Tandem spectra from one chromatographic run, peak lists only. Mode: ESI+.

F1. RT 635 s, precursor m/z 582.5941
strong (>30%): 582.595
medium (5-30%): 580.579
weak (<5%): 135.008 158.965 174.044 176.048 177.061 226.948 244.985 254.252 283.229 311.275 511.275 534.500

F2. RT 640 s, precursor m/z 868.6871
strong (>30%): 508.268 868.687
medium (5-30%): 216.928 226.943 508.221 509.241 509.278 510.276 866.671
weak (<5%): 158.955 167.047 300.180 511.368 644.252

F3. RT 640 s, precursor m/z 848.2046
strong (>30%): 508.266 509.266
medium (5-30%): 158.964 226.950 508.154 510.271 644.238 645.255 646.264
weak (<5%): 506.247 509.193 511.261 646.220 667.647

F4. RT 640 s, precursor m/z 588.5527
strong (>30%): 588.551
medium (5-30%): 226.954 524.244 585.605 586.607
weak (<5%): 522.242 586.454

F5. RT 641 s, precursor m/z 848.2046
strong (>30%): 508.263
medium (5-30%): 158.964 226.953 509.194 509.264 510.281 644.242 645.230 646.254
weak (<5%): 200.950 508.107 508.147 576.257 684.666

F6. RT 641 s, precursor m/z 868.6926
strong (>30%): 868.692
medium (5-30%): 158.966 226.954 508.265
weak (<5%): 207.100 246.153 256.967 362.922 508.177 509.212 617.546 644.224 729.306 866.592

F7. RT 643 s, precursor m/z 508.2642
strong (>30%): 508.264
weak (<5%): 506.254

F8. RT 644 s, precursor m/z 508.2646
strong (>30%): 508.264
weak (<5%): 490.253 506.240

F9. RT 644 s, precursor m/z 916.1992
strong (>30%): 226.954 508.263 509.263 644.237
medium (5-30%): 158.968 509.205 510.230 510.262 511.289 642.575 645.230 646.255 782.564 913.709

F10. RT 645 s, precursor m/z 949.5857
strong (>30%): 486.282
medium (5-30%): 226.958 270.978 487.285 488.301 508.264 509.274 810.595 881.751 882.766
weak (<5%): 134.999 158.966 484.268 489.299

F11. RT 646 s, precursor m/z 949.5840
strong (>30%): 486.280 487.288
medium (5-30%): 488.250 488.300 508.268 881.750
weak (<5%): 226.948 489.308 509.268 810.597 882.775

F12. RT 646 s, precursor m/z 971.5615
strong (>30%): 508.264 509.266
medium (5-30%): 508.165
weak (<5%): 270.974 509.164 510.277 511.284 968.698

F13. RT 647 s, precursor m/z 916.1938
strong (>30%): 508.265
medium (5-30%): 226.950 509.269 510.279 644.235 645.208 645.250 646.253 913.641 913.706
weak (<5%): 158.956 508.167 642.590 724.476

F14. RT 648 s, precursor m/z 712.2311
strong (>30%): 508.265 509.270
medium (5-30%): 510.279 644.214
weak (<5%): 509.182 511.269 642.581 644.250

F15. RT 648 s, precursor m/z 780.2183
strong (>30%): 508.262
medium (5-30%): 509.268 510.272 642.583 644.229
weak (<5%): 508.128 510.216 645.247

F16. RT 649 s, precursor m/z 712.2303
strong (>30%): 508.265
medium (5-30%): 509.267 510.281 644.233
weak (<5%): 511.281 642.574

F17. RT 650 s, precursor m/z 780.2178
strong (>30%): 508.263
medium (5-30%): 508.164 509.264 510.283 644.197 644.239
weak (<5%): 508.112 642.576 646.246

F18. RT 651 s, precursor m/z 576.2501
strong (>30%): 508.261
medium (5-30%): 509.268 510.269

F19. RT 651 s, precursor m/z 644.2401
strong (>30%): 508.263
medium (5-30%): 509.267 510.274
weak (<5%): 642.564

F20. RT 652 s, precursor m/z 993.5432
strong (>30%): 508.267 509.269 993.544
medium (5-30%): 152.120 226.947 437.175 508.177 509.166 510.208 510.267 855.741 856.767 912.885
weak (<5%): 232.897

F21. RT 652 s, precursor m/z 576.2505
strong (>30%): 508.261 509.266
medium (5-30%): 510.272
weak (<5%): 506.242

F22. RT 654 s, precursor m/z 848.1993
strong (>30%): 508.258 509.259
medium (5-30%): 508.186 510.282 644.236 645.250
weak (<5%): 506.231 509.161 510.146 510.189 511.285 646.229

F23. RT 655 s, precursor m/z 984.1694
strong (>30%): 508.259 509.263
medium (5-30%): 158.961 510.269 644.233 645.208 645.249 646.239 694.208 850.674 851.686 982.546
weak (<5%): 577.256 852.728

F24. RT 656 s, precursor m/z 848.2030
strong (>30%): 508.262 509.268 644.237
medium (5-30%): 510.264 511.299 645.236 646.250
weak (<5%): 506.237 508.122 647.260 712.237

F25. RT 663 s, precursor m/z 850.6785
strong (>30%): 508.263 509.257 850.671
medium (5-30%): 510.274 644.234 645.241 646.244
weak (<5%): 135.005 226.944 509.147 509.195 576.231 576.261 644.152

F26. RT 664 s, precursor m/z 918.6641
strong (>30%): 508.258 509.260 644.237 850.661 918.661
medium (5-30%): 509.177 510.281 576.250 645.241 646.250 712.237 850.544 851.675 852.679

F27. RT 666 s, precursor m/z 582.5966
strong (>30%): 582.592
medium (5-30%): 158.963 176.062 511.254 511.286 580.576
weak (<5%): 135.006 176.032 226.933 226.950 268.293 320.156 379.014 564.536

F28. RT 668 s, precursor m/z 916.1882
strong (>30%): 508.265 509.264
medium (5-30%): 508.144 510.273 511.280 644.231 645.224 645.249 646.223 850.677 913.733
weak (<5%): 509.203 644.127 647.252

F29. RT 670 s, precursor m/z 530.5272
strong (>30%): 512.517 513.519
medium (5-30%): 158.959 226.955 512.425 514.473 514.521 530.524

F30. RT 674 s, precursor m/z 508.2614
strong (>30%): 508.261
weak (<5%): 490.252 506.248

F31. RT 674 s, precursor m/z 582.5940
strong (>30%): 580.584 582.594
medium (5-30%): 176.033 176.063 226.945 511.072 511.276 512.285 580.483
weak (<5%): 126.132 169.079 172.993 565.521

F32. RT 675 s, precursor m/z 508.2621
strong (>30%): 508.262
weak (<5%): 135.003 490.253 506.210 506.253

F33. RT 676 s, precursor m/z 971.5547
strong (>30%): 508.262
medium (5-30%): 226.953 509.244 509.274 510.269

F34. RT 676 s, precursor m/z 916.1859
strong (>30%): 508.261 509.257 644.250
medium (5-30%): 226.945 508.178 510.128 510.277 644.124 644.212 645.231 646.216 646.253 782.584 850.674

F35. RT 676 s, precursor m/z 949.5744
strong (>30%): 486.281 487.282
medium (5-30%): 488.294 508.272 810.594
weak (<5%): 489.291 881.756 882.695 882.765

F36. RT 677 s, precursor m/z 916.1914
strong (>30%): 508.260 509.259
medium (5-30%): 508.193 510.272 511.278 644.231 645.246 850.676 913.674 913.737
weak (<5%): 226.953 509.184 646.213 646.244

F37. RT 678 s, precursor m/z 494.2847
strong (>30%): 494.283
medium (5-30%): 161.010 176.067 451.244 492.196 492.264

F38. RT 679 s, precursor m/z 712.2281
strong (>30%): 508.261 509.268
medium (5-30%): 510.271 644.235
weak (<5%): 509.168 511.275 645.235

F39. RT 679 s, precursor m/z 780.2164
strong (>30%): 508.262
medium (5-30%): 509.265 510.275 644.199 644.240 645.238
weak (<5%): 511.268

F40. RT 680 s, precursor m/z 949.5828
strong (>30%): 486.282 487.289
medium (5-30%): 486.178 488.298 508.261 881.746
weak (<5%): 484.261 882.696

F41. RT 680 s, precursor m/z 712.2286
strong (>30%): 508.263
medium (5-30%): 509.265 510.275
weak (<5%): 508.124 511.284 644.240

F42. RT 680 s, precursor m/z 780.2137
strong (>30%): 508.264
medium (5-30%): 509.269 510.279 644.230
weak (<5%): 645.233

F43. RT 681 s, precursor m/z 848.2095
strong (>30%): 508.265 509.268
medium (5-30%): 508.179 510.264 644.238 645.234 646.245
weak (<5%): 508.127

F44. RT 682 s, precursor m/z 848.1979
strong (>30%): 508.265 509.264
medium (5-30%): 510.282 511.270 644.249 645.236 646.259
weak (<5%): 506.249 509.176 712.182

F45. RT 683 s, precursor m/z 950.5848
strong (>30%): 486.279
medium (5-30%): 487.221 487.279 488.296 508.266 509.272 881.733
weak (<5%): 270.975 484.257 486.177 882.737

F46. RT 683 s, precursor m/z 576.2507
strong (>30%): 508.263 509.263
medium (5-30%): 508.168 510.271

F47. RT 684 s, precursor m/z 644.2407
strong (>30%): 508.262
medium (5-30%): 509.264 510.275
weak (<5%): 508.144

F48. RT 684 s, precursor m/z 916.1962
strong (>30%): 508.262 509.270 644.242
medium (5-30%): 226.952 510.261 511.273 644.184 645.222 850.652 913.694
weak (<5%): 509.182 514.517 646.200 782.561

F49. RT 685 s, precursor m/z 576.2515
strong (>30%): 508.264
medium (5-30%): 509.267 510.274

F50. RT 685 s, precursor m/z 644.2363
strong (>30%): 508.263 509.269
medium (5-30%): 510.270
weak (<5%): 511.274

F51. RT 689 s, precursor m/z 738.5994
strong (>30%): 670.612 671.611
medium (5-30%): 508.248 670.394 672.620
weak (<5%): 486.277 670.429

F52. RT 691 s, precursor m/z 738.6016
strong (>30%): 670.611 671.610
medium (5-30%): 671.522 672.618
weak (<5%): 459.250 508.135 508.280 670.480 673.619

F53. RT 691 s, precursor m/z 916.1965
strong (>30%): 226.952 508.267
medium (5-30%): 158.964 294.943 509.275 510.288 644.244 645.220 645.258 646.260 647.267 914.220
weak (<5%): 228.962 508.107

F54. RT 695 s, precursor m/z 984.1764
strong (>30%): 226.952 508.266 644.234
medium (5-30%): 294.901 294.939 362.919 508.210 510.257 644.594 645.243 646.253 712.220
weak (<5%): 227.947 645.149

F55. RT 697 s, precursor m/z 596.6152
strong (>30%): 596.609
medium (5-30%): 164.917 188.156 197.083 301.042 325.215 428.260 508.257 509.267 510.247 510.287 594.517 594.578 594.608

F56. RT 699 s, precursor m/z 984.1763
strong (>30%): 158.962 226.951 508.265 509.271 644.242
medium (5-30%): 294.936 299.047 362.926 506.247 508.193 510.269 645.210 645.250 645.606

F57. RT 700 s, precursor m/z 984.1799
strong (>30%): 226.953 508.266 644.241
medium (5-30%): 362.927 508.123 508.162 509.254 510.271 644.598 645.237 646.245 712.216 848.203 850.220

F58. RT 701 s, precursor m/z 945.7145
strong (>30%): 226.957 486.283 508.276
medium (5-30%): 158.931 158.963 486.210 487.291 508.241 509.254 509.284 644.229 877.736 878.755 881.774

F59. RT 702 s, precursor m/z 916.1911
strong (>30%): 226.951 508.263 509.269
medium (5-30%): 158.964 508.169 510.275 643.208 644.185 644.239 644.544 644.601 645.230 646.261 712.228

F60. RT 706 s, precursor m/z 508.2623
strong (>30%): 508.262
weak (<5%): 135.007 490.248 506.244

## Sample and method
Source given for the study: animalia
Mass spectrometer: maXis
Preparation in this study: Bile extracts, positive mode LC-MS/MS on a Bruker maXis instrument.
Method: positive mode LC-MS/MS, maXis
Material: bile
Title: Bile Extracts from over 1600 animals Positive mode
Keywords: Bile Acids, Animals, Bile Salts
MassIVE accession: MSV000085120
